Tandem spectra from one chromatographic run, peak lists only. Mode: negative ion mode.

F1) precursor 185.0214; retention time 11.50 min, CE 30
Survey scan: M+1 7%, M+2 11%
intense (above 33% of base peak): 90.0087 | moderate (8-33%): 185.0220 | faint (below 8%): 66.0086

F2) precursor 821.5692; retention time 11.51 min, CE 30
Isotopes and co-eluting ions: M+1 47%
intense (above 33% of base peak): 61.9871

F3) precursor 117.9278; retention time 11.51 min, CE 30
intense (above 33% of base peak): 66.0086 | faint (below 8%): 117.9276

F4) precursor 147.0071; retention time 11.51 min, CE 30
intense (above 33% of base peak): 61.9871

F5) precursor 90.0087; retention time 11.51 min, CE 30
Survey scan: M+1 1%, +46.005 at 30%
intense (above 33% of base peak): 90.0087

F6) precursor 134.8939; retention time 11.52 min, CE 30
intense (above 33% of base peak): 134.8940 | faint (below 8%): 65.0132 / 66.0084 / 80.9640 / 93.0194 / 99.9247

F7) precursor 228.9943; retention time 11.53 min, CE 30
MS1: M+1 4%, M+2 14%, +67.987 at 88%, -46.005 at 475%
intense (above 33% of base peak): 50.9163 / 73.0336 / 112.9846 / 141.9968 / 148.1245

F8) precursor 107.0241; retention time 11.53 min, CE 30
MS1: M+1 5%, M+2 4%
intense (above 33% of base peak): 65.0133 / 107.0240

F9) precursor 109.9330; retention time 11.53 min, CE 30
intense (above 33% of base peak): 65.9972 / 99.9247 | moderate (8-33%): 50.8991 / 64.0053 / 66.0085 / 80.9639 / 90.8666 / 93.0592

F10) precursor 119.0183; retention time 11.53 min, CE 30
intense (above 33% of base peak): 61.9871 / 66.0086 / 67.0119 / 119.0188 | moderate (8-33%): 67.0055 / 101.9232 | faint (below 8%): 64.0657 / 112.8836

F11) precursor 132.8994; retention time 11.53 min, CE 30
intense (above 33% of base peak): 132.8994 | moderate (8-33%): 68.9945 / 77.0133 / 90.0089 / 112.9839 / 115.9200 | faint (below 8%): 61.9870 / 65.0132 / 65.9972 / 106.0038

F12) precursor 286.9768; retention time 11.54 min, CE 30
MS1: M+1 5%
intense (above 33% of base peak): 286.9777 | moderate (8-33%): 97.0003 / 108.9897 / 113.0255 / 226.1190 / 271.8365

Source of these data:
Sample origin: Homo sapiens
Mass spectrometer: Thermo Q Exactive Orbitrap
Sample: treatment: normoxia (control); time: 24 h; method: negative mode, reversed phase; material: cultured cells; strain: 5637 bladder cancer cell line; chromatography: Reversed phase; Acquity UPLC HSS T3 (150 x 2.1mm,1.8um)
Project: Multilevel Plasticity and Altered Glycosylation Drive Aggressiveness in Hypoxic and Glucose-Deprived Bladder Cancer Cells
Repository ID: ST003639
